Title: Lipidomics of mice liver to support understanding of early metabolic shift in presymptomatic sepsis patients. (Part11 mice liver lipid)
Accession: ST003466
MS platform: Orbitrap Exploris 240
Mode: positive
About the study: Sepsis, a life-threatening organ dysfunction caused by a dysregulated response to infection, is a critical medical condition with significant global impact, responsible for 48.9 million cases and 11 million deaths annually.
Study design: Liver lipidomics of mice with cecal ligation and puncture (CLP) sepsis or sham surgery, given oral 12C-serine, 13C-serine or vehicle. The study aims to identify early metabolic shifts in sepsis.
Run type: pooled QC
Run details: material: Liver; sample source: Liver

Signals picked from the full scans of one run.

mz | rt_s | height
857.185 | 471 | 5.3e5
875.157 | 471 | 5.0e5
1173.315 | 471 | 4.8e5
824.547 | 471 | 1.3e6
913.196 | 471 | 7.8e5
897.272 | 471 | 3.8e5
1177.327 | 471 | 3.4e5
778.472 | 472 | 1.3e6
868.539 | 472 | 1.2e6
740.609 | 472 | 9.7e5
599.504 | 472 | 8.1e5
883.261 | 472 | 7.7e5
838.197 | 472 | 6.5e5
784.734 | 472 | 6.3e5
740.590 | 472 | 5.9e5
846.456 | 472 | 5.9e5
816.592 | 472 | 4.2e5
880.261 | 473 | 1.9e6
782.030 | 473 | 8.9e5
817.555 | 473 | 6.7e5
837.201 | 473 | 5.6e5
760.000 | 473 | 3.4e5
813.610 | 473 | 1.1e6
716.523 | 473 | 8.9e5
794.568 | 473 | 6.1e5
720.553 | 474 | 2.6e6
824.473 | 474 | 7.1e5
940.545 | 474 | 6.4e5
300.145 | 474 | 5.8e5
986.220 | 475 | 9.2e5
360.363 | 475 | 5.9e5
371.240 | 476 | 6.0e5
847.603 | 476 | 5.9e5
760.201 | 477 | 2.4e6
761.202 | 477 | 2.1e6
1166.134 | 477 | 1.3e6
792.591 | 478 | 2.1e6
818.212 | 479 | 2.8e6
958.298 | 479 | 2.6e6
762.199 | 479 | 1.6e6
446.120 | 479 | 1.3e6
223.064 | 479 | 1.3e6
415.037 | 479 | 1.2e6
371.101 | 480 | 4.2e6
925.114 | 480 | 4.1e6
965.297 | 480 | 3.6e6
1165.137 | 480 | 1.7e6
1221.203 | 480 | 1.4e6
1164.137 | 480 | 1.3e6
283.030 | 480 | 1.3e6
269.978 | 480 | 1.1e6
940.286 | 481 | 2.3e6
248.059 | 481 | 1.9e6
361.026 | 481 | 1.7e6
227.449 | 481 | 1.6e6
906.314 | 481 | 1.5e6
909.246 | 481 | 1.5e6
231.820 | 481 | 1.4e6
341.018 | 481 | 1.3e6
231.314 | 481 | 1.2e6
231.442 | 481 | 9.4e5
431.087 | 481 | 9.3e5
225.043 | 481 | 2.6e6
925.461 | 481 | 2.1e6
925.046 | 481 | 1.5e6
231.064 | 481 | 1.4e6
286.009 | 481 | 1.4e6
227.452 | 481 | 1.1e6
933.216 | 481 | 1.0e6
817.213 | 482 | 4.6e6
285.010 | 482 | 4.4e6
833.224 | 482 | 2.7e6
975.281 | 482 | 1.6e6
227.022 | 482 | 1.4e6
519.139 | 482 | 1.4e6
950.199 | 482 | 1.4e6
231.814 | 482 | 1.1e6
268.978 | 483 | 4.7e6
653.125 | 483 | 4.3e6
950.284 | 483 | 3.8e6
878.283 | 483 | 3.8e6
429.089 | 483 | 3.6e6
938.286 | 483 | 3.6e6
654.125 | 483 | 3.0e6
445.120 | 483 | 2.8e6
231.071 | 483 | 2.8e6
655.123 | 483 | 2.6e6
231.321 | 483 | 2.2e6
360.028 | 483 | 2.1e6
925.081 | 483 | 2.0e6
1222.199 | 483 | 1.3e6
959.300 | 483 | 1.1e6
231.192 | 483 | 9.0e5
970.320 | 483 | 5.0e6
308.026 | 483 | 3.1e6
834.224 | 483 | 3.1e6
231.571 | 483 | 1.8e6
300.062 | 483 | 1.4e6
281.051 | 483 | 9.6e5
949.195 | 484 | 2.8e6
357.067 | 484 | 1.5e6
266.999 | 484 | 9.3e5
840.628 | 484 | 8.7e5
788.519 | 485 | 3.8e6
907.314 | 485 | 1.4e6
780.552 | 485 | 1.1e6
911.239 | 486 | 8.5e5
906.607 | 487 | 1.5e6
834.600 | 488 | 3.5e6
804.488 | 488 | 1.2e6
745.261 | 488 | 5.8e5
878.242 | 488 | 2.7e6
775.594 | 488 | 1.7e6
224.128 | 488 | 1.3e6
832.581 | 488 | 1.2e6
727.144 | 488 | 6.1e5
747.152 | 489 | 1.5e6
866.245 | 489 | 1.3e6
1482.054 | 489 | 1.2e6
761.579 | 489 | 8.6e5
789.611 | 489 | 7.3e5
752.607 | 490 | 3.0e6
885.258 | 490 | 2.1e6
830.566 | 490 | 1.2e6
899.275 | 490 | 9.4e5
822.457 | 490 | 6.3e5
761.490 | 490 | 3.6e5
389.397 | 490 | 3.6e5
745.151 | 491 | 2.3e6
818.607 | 491 | 2.3e6
792.550 | 491 | 1.5e6
770.031 | 491 | 5.5e5
413.801 | 491 | 5.4e5
411.770 | 491 | 4.8e5
861.236 | 491 | 4.7e5
1432.038 | 492 | 1.4e6
790.613 | 492 | 4.2e5
736.499 | 492 | 3.7e5
1170.133 | 492 | 3.5e5
738.505 | 492 | 4.2e6
1164.138 | 492 | 2.4e6
790.534 | 492 | 9.4e5
754.474 | 492 | 9.3e5
800.474 | 492 | 7.5e5
760.487 | 492 | 5.5e5
575.504 | 492 | 4.7e5
702.210 | 492 | 4.6e5
874.555 | 492 | 4.3e5
1207.184 | 492 | 3.2e5
941.285 | 492 | 3.2e5
730.541 | 493 | 1.1e6
1220.197 | 493 | 1.1e6
1194.165 | 494 | 7.1e5
1196.166 | 494 | 3.5e5
554.176 | 494 | 3.4e5
822.540 | 494 | 2.1e6
751.470 | 494 | 6.9e5
1192.167 | 494 | 5.6e5
785.664 | 494 | 3.9e5
892.543 | 494 | 3.1e5
986.220 | 495 | 9.6e5
735.497 | 495 | 7.1e5
799.162 | 495 | 7.0e5
1169.133 | 495 | 6.8e5
1224.196 | 495 | 6.2e5
670.155 | 495 | 3.5e5
868.538 | 495 | 5.5e5
984.236 | 495 | 4.3e5
741.195 | 496 | 4.7e6
748.528 | 496 | 4.3e6
1104.171 | 496 | 2.1e6
833.295 | 496 | 5.2e5
802.246 | 496 | 4.7e5
1132.200 | 496 | 4.2e5
940.545 | 496 | 3.7e5
669.155 | 496 | 3.7e5
804.264 | 497 | 5.0e6
818.278 | 497 | 2.1e6
781.187 | 497 | 1.0e6
797.162 | 497 | 9.1e5
987.219 | 497 | 7.8e5
1161.234 | 497 | 5.3e5
770.569 | 497 | 3.8e5
770.508 | 497 | 3.4e5
1160.233 | 497 | 3.8e5
832.294 | 498 | 5.8e5
985.236 | 498 | 3.9e5
910.218 | 499 | 4.5e6
966.283 | 499 | 5.3e5
729.267 | 499 | 3.5e5
1133.202 | 499 | 3.2e5
506.493 | 499 | 5.5e5
1014.249 | 499 | 3.3e5
524.504 | 500 | 7.9e5
546.486 | 500 | 5.7e5
918.607 | 501 | 3.2e5
940.229 | 501 | 6.7e5
728.266 | 501 | 4.7e5
792.592 | 502 | 5.2e5
970.260 | 503 | 4.5e5
969.263 | 503 | 4.3e5
941.229 | 503 | 5.5e5
677.454 | 505 | 1.2e6
836.197 | 505 | 1.0e6
814.562 | 505 | 3.2e5
778.538 | 505 | 2.7e6
661.480 | 505 | 1.4e6
656.525 | 505 | 1.1e6
641.269 | 505 | 7.8e5
865.231 | 505 | 5.8e5
627.439 | 506 | 1.9e6
606.510 | 506 | 1.6e6
634.541 | 506 | 8.4e5
684.557 | 506 | 6.6e5
864.230 | 506 | 6.3e5
866.230 | 506 | 5.4e5
794.563 | 506 | 5.3e5
1484.069 | 506 | 3.4e5
611.465 | 507 | 2.1e6
818.565 | 507 | 7.5e5
786.503 | 507 | 6.3e5
371.240 | 507 | 6.1e5
793.555 | 507 | 5.5e5
833.585 | 507 | 5.4e5
815.629 | 507 | 3.8e5
764.520 | 507 | 2.6e6
826.490 | 507 | 5.6e5
780.489 | 507 | 4.3e5
836.607 | 507 | 3.9e5
848.472 | 508 | 5.0e5
774.544 | 511 | 8.1e5
1044.204 | 511 | 6.0e5
283.206 | 511 | 4.8e5
1062.218 | 513 | 3.2e5
596.169 | 513 | 2.7e6
822.601 | 513 | 8.7e5
612.535 | 513 | 3.9e5
975.083 | 519 | 7.6e5
768.590 | 519 | 3.5e6
1010.216 | 519 | 2.2e6
996.200 | 519 | 1.4e6
982.185 | 520 | 3.6e6
834.601 | 521 | 2.7e6
1074.287 | 521 | 1.0e6
728.266 | 521 | 6.1e5
282.905 | 521 | 3.8e5
766.538 | 521 | 3.7e6
910.218 | 521 | 1.8e6
875.182 | 521 | 1.4e6
788.520 | 522 | 3.6e5
938.248 | 523 | 7.3e5
729.267 | 523 | 4.1e5
914.216 | 523 | 4.0e5
754.539 | 523 | 3.6e5
880.261 | 524 | 5.9e5
834.219 | 524 | 3.1e5
288.922 | 525 | 3.3e5
794.566 | 528 | 4.1e5
760.200 | 529 | 7.3e5
1148.305 | 529 | 5.3e5
775.595 | 529 | 4.4e5
794.606 | 531 | 3.7e6
632.525 | 535 | 2.3e6
637.481 | 535 | 1.9e6
653.454 | 535 | 1.7e6
1146.216 | 535 | 9.4e5
706.541 | 535 | 5.5e5
711.496 | 535 | 4.6e5
727.471 | 535 | 4.0e5
1160.232 | 535 | 2.8e6
674.572 | 535 | 3.8e5
1132.201 | 536 | 2.7e6
660.556 | 536 | 9.9e5
1131.186 | 536 | 3.5e5
1126.100 | 537 | 4.3e5
677.455 | 537 | 4.2e5
1125.100 | 537 | 3.5e5
1108.168 | 537 | 3.7e6
746.508 | 537 | 5.4e5
661.481 | 537 | 4.6e5
820.622 | 537 | 4.5e5
656.526 | 538 | 5.4e5
991.568 | 539 | 5.3e5
913.215 | 539 | 3.7e5
731.606 | 540 | 4.4e6
744.590 | 540 | 2.4e6
798.600 | 540 | 2.3e6
834.465 | 540 | 7.7e5
436.778 | 540 | 7.3e5
832.582 | 540 | 5.9e5
813.609 | 540 | 3.9e5
918.554 | 541 | 1.6e6
886.341 | 541 | 1.3e6
968.296 | 541 | 1.1e6
941.559 | 541 | 5.1e5
703.215 | 541 | 4.5e5
888.069 | 541 | 3.5e5
920.560 | 541 | 3.3e5
972.293 | 541 | 3.2e5
857.082 | 541 | 1.0e6
203.086 | 541 | 6.8e5
1018.556 | 541 | 6.4e5
892.652 | 541 | 5.2e5
1296.372 | 541 | 3.9e5
202.078 | 542 | 3.1e6
924.571 | 542 | 1.2e6
853.573 | 542 | 1.1e6
986.541 | 542 | 7.6e5
947.180 | 542 | 5.5e5
954.550 | 542 | 5.2e5
1270.870 | 542 | 3.6e5
878.638 | 542 | 3.4e5
836.503 | 542 | 3.3e5
954.280 | 543 | 2.9e6
714.250 | 543 | 2.6e6
982.311 | 543 | 2.0e6
990.563 | 543 | 9.2e5
919.558 | 543 | 8.5e5
914.539 | 543 | 6.8e5
908.239 | 543 | 6.7e5
1075.295 | 543 | 5.9e5
208.654 | 543 | 5.4e5
931.201 | 543 | 4.6e5
437.279 | 543 | 4.3e5
1305.368 | 543 | 4.3e5
887.568 | 543 | 4.2e5
914.217 | 543 | 3.7e5
1050.202 | 543 | 3.7e5
1262.887 | 543 | 3.5e5
942.562 | 543 | 3.4e5
910.221 | 543 | 1.7e6
801.162 | 543 | 1.3e6
969.299 | 543 | 1.1e6
909.229 | 543 | 1.1e6
845.590 | 543 | 6.6e5
932.203 | 543 | 6.1e5
954.155 | 543 | 5.0e5
907.689 | 543 | 4.3e5
976.525 | 543 | 3.8e5
903.575 | 543 | 3.2e5
754.538 | 544 | 4.1e6
931.254 | 544 | 5.3e5
1074.295 | 544 | 6.1e5
807.571 | 544 | 5.1e5
911.219 | 545 | 1.3e6
772.526 | 545 | 7.7e5
792.553 | 545 | 7.6e5
948.178 | 545 | 4.8e5
1086.251 | 546 | 3.3e5
768.554 | 546 | 2.1e6
750.543 | 546 | 1.9e6
1100.267 | 546 | 1.2e6
1072.234 | 546 | 9.9e5
1087.251 | 546 | 3.8e5
756.550 | 547 | 2.9e6
371.241 | 547 | 5.3e5
661.482 | 547 | 3.4e5
818.524 | 548 | 3.2e5
654.211 | 548 | 3.6e5
770.605 | 551 | 5.2e5
490.426 | 551 | 3.4e5
632.525 | 552 | 1.2e6
637.480 | 552 | 9.7e5
950.248 | 552 | 5.5e5
596.244 | 552 | 8.4e5
653.454 | 552 | 6.5e5
922.218 | 553 | 5.8e5
660.557 | 553 | 4.6e5
633.529 | 554 | 5.3e5
594.244 | 554 | 2.5e6
951.249 | 554 | 4.3e5
952.247 | 554 | 4.3e5
1194.817 | 556 | 3.4e5
820.204 | 557 | 5.7e5
1215.748 | 558 | 3.2e5
764.233 | 561 | 3.8e5
952.304 | 561 | 3.7e5
832.581 | 562 | 3.7e5
760.239 | 562 | 2.3e6
792.554 | 562 | 8.5e5
703.469 | 563 | 2.7e6
724.587 | 563 | 6.6e5
1134.199 | 563 | 5.6e5
890.280 | 563 | 4.4e5
687.496 | 564 | 3.2e6
710.573 | 564 | 1.9e6
834.219 | 564 | 3.2e6
1109.169 | 564 | 8.6e5
853.251 | 564 | 6.7e5
816.063 | 564 | 4.7e5
700.527 | 564 | 4.0e5
980.515 | 564 | 3.9e5
482.405 | 564 | 3.4e5
760.514 | 565 | 2.6e6
1186.356 | 565 | 1.3e6
916.548 | 565 | 1.3e6
800.546 | 565 | 1.2e6
944.540 | 565 | 9.1e5
840.527 | 565 | 8.3e5
1133.203 | 565 | 7.3e5
